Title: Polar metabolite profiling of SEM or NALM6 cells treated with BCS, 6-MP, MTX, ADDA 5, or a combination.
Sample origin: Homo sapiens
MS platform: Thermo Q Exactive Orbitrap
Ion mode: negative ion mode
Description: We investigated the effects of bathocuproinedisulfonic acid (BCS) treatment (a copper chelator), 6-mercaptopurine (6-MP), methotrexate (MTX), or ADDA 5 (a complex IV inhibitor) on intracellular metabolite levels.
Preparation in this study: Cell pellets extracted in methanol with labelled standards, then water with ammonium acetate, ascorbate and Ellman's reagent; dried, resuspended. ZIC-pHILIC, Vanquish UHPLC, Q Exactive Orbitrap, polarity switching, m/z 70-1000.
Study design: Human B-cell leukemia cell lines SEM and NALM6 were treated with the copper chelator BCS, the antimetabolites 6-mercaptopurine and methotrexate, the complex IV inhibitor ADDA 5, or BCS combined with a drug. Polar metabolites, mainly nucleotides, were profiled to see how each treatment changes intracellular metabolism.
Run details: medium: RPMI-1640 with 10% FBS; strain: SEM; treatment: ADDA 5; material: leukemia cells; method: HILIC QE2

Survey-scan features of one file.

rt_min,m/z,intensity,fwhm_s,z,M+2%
3.42,71.014,4.6e5,28,-,-
3.42,462.899,3.1e5,30,1,-
3.42,404.930,2.5e5,16,-,-
3.42,414.920,2.5e5,28,-,-
3.42,182.976,2.4e5,19,-,-
3.42,383.976,2.0e5,28,-,-
3.42,167.011,1.6e5,10,-,-
3.42,365.999,1.4e5,15,-,-
3.42,221.057,1.3e5,14,-,-
3.45,89.024,1.0e6,15,-,-
3.45,117.021,8.1e5,13,-,-
3.45,161.010,5.6e5,13,-,-
3.45,276.980,4.9e5,20,1,-
3.45,140.000,3.4e5,16,-,-
3.45,292.974,2.7e5,20,-,-
3.45,337.980,2.2e5,24,-,-
3.45,426.697,1.8e5,6,-,-
3.45,125.996,1.5e5,7,-,-
3.45,324.976,1.4e5,9,-,-
3.47,152.000,1.3e6,17,-,-
3.47,106.997,3.1e5,16,-,-
3.47,370.035,2.7e5,19,-,-
3.47,244.007,1.8e5,20,-,-
3.47,212.057,1.7e5,6,-,-
3.47,888.856,1.4e5,7,-,-
3.50,175.026,2.0e6,25,-,-
3.50,154.016,8.0e5,31,-,-
3.50,186.005,7.2e5,16,-,-
3.50,111.996,6.7e5,9,-,-
3.50,216.934,5.4e5,26,-,-
3.50,260.923,4.8e5,28,-,-
3.50,876.867,4.7e5,17,-,-
3.50,886.857,3.8e5,17,-,-
3.50,309.073,2.6e5,19,-,-
3.50,96.960,1.7e5,10,-,-
3.50,171.962,1.2e5,7,-,-
3.52,552.935,4.0e5,13,1,-
3.52,140.013,3.2e5,16,-,-
3.52,87.045,2.9e5,25,-,-
3.52,878.865,2.3e5,10,-,-
3.52,286.057,2.2e5,16,-,-
3.52,140.990,2.1e5,7,-,-
3.52,426.985,2.1e5,12,-,-
3.52,908.839,2.0e5,17,-,-
3.52,153.976,1.9e5,22,-,-
3.52,153.960,1.8e5,22,-,-
3.52,169.985,1.7e5,6,-,-
3.52,126.021,1.6e5,7,-,-
3.52,295.093,1.4e5,12,-,-
3.52,321.975,1.2e5,17,-,-
3.54,448.919,3.0e5,23,-,-
3.54,427.916,1.3e5,6,-,-
3.54,268.046,7.3e5,21,1,-
3.54,136.995,7.1e5,75,-,-
3.54,94.996,6.8e5,10,-,-
3.54,106.997,3.9e5,6,-,-
3.54,187.961,3.8e5,12,-,-
3.54,153.989,3.5e5,13,-,-
3.54,166.052,2.6e5,10,-,-
3.54,430.940,2.6e5,7,-,-
3.54,258.977,2.3e5,3,-,-
3.54,113.026,2.2e5,23,-,-
3.54,168.068,2.0e5,16,-,-
3.54,258.062,1.5e5,13,-,-
3.54,267.062,1.3e5,20,-,-
3.57,151.965,2.0e6,38,-,-
3.57,169.015,3.1e5,12,-,-
3.57,185.028,2.1e5,15,-,-
3.57,187.949,1.9e5,12,-,-
3.57,431.932,1.7e5,20,-,-
3.57,195.004,1.6e5,62,-,-
3.57,145.015,1.6e5,20,-,-
3.57,81.988,1.3e5,7,-,-
3.59,340.086,1.4e5,7,-,-
3.59,211.073,1.5e6,20,-,-
3.59,127.977,3.8e5,10,-,-
3.59,95.014,3.2e5,23,-,-
3.59,380.055,2.8e5,32,-,-
3.59,246.990,2.7e5,17,-,-
3.59,186.966,2.5e5,10,-,-
3.59,97.983,1.9e5,15,-,-
3.59,122.004,1.8e5,56,-,-
3.59,84.975,1.8e5,13,-,-
3.59,153.040,1.7e5,10,-,-
3.59,409.083,1.5e5,22,-,-
3.61,275.987,7.8e5,29,-,-
3.62,854.886,1.7e6,16,1,-
3.62,73.029,1.3e6,14,-,-
3.62,149.998,9.4e5,6,-,-
3.62,111.058,6.4e5,16,-,-
3.62,141.021,6.0e5,33,-,-
3.62,229.954,4.5e5,14,-,-
3.62,426.898,4.1e5,16,-,-
3.62,371.110,3.5e5,38,-,-
3.62,136.991,2.8e5,10,-,-
3.62,172.955,2.4e5,17,-,-
3.62,402.968,1.7e5,10,-,-
3.62,325.020,1.6e5,3,-,-
3.64,426.907,1.2e6,27,-,-
3.64,87.009,9.9e5,10,-,-
3.64,426.913,8.9e5,27,-,-
3.64,83.014,7.1e5,13,-,-
3.64,414.937,4.7e5,13,-,-
3.64,115.005,4.3e5,13,-,-
3.64,212.966,4.2e5,6,-,-
3.64,521.966,3.1e5,14,-,-
3.64,116.965,2.7e5,13,-,-
3.64,235.122,1.9e5,4,-,-
3.64,258.087,1.9e5,4,-,-
3.66,383.950,4.2e5,14,-,-
3.66,321.985,1.2e6,45,-,-
3.66,844.896,6.0e5,12,-,-
3.66,183.042,5.4e5,17,-,-
3.66,127.969,4.9e5,9,-,-
3.66,127.005,4.5e5,9,-,-
3.66,228.052,4.4e5,7,-,-
3.66,426.706,4.1e5,10,-,-
3.66,368.974,3.7e5,26,-,-
3.66,190.971,3.6e5,9,-,-
3.66,168.993,3.3e5,16,-,-
3.66,233.155,1.7e5,6,-,-
3.68,522.959,3.3e5,10,-,-
3.69,520.963,2.0e6,16,-,-
3.69,155.964,9.4e5,22,-,-
3.69,106.997,9.1e5,9,-,-
3.69,290.957,7.0e5,21,-,-
3.69,111.988,4.6e5,12,-,-
3.69,83.991,4.6e5,10,-,-
3.69,155.990,2.8e5,7,-,-
3.69,93.046,2.4e5,13,-,-
3.69,306.845,2.1e5,10,-,-
3.71,85.029,5.1e5,33,-,-
3.71,384.943,4.8e5,12,-,-
3.71,80.980,4.5e5,20,-,-
3.71,105.020,4.0e5,12,-,-
3.71,143.968,3.4e5,19,-,-
3.71,322.989,3.0e5,10,-,-
3.71,323.983,2.8e5,6,-,-
3.71,258.024,2.6e5,6,-,-
3.71,626.952,2.5e5,7,-,-
3.71,269.030,2.2e5,6,-,-
3.73,340.953,1.8e6,30,-,-
3.73,427.173,4.5e5,16,-,-
3.73,258.998,2.7e5,7,-,-
3.74,141.956,6.9e5,28,-,-
3.74,113.962,6.6e5,17,-,-
3.74,187.961,4.6e5,9,-,-
3.74,275.012,4.1e5,7,-,-
3.74,309.993,4.0e5,7,-,-
3.76,152.984,9.0e5,7,-,-
3.76,335.947,6.2e5,8,-,-
3.76,273.969,3.9e5,7,-,-
3.79,153.008,1.5e6,25,-,-
3.79,106.997,1.4e6,7,-,-
3.79,395.172,1.4e6,10,-,-
3.79,257.875,1.0e6,10,-,-
3.79,394.762,7.8e5,10,-,-
3.79,183.078,6.2e5,17,-,-
3.79,261.990,5.1e5,6,-,-
3.79,233.977,4.3e5,6,-,-
3.79,310.977,4.1e5,6,-,-
3.79,230.995,3.5e5,10,-,-
3.80,322.980,1.2e6,39,-,-
3.81,307.000,7.6e5,6,-,-
3.81,257.951,6.9e5,7,-,-
3.81,307.126,5.4e5,9,-,-
3.83,394.915,7.2e5,9,-,-
3.83,108.996,6.8e5,16,-,-
3.86,255.062,1.4e6,10,-,-
3.86,259.971,1.4e6,10,-,-
3.86,139.965,1.1e6,32,-,-
3.86,140.052,6.2e5,6,-,-
3.86,352.981,5.9e5,7,-,-
3.86,133.042,4.6e5,7,-,-
3.88,261.958,2.0e6,36,-,-
3.88,153.990,1.2e6,13,-,-
3.88,200.957,1.1e6,39,-,-
3.88,156.967,9.9e5,25,-,-
3.88,302.966,8.9e5,38,-,-
3.88,275.013,7.0e5,6,-,-
3.88,259.871,5.1e5,10,-,-
3.88,245.976,3.9e5,4,-,-
3.91,154.997,1.4e6,12,-,-
3.91,395.995,1.2e6,5,-,-
3.91,262.982,1.1e6,9,-,-
3.91,150.003,1.1e6,6,-,-
3.91,87.996,8.7e5,12,-,-
3.91,108.977,7.3e5,12,-,-
3.91,258.015,6.2e5,6,-,-
3.91,260.095,5.0e5,6,-,-
3.93,127.973,1.6e6,42,-,-
3.93,129.032,1.5e6,14,-,-
3.93,185.961,1.3e6,29,-,-
3.93,394.923,1.2e6,12,-,-
3.93,229.999,8.7e5,4,-,-
3.93,281.078,7.5e5,12,-,-
3.93,289.982,6.3e5,6,-,-
3.93,258.031,6.0e5,4,-,-
3.93,258.876,4.4e5,6,-,-
3.95,92.014,1.5e6,36,-,-
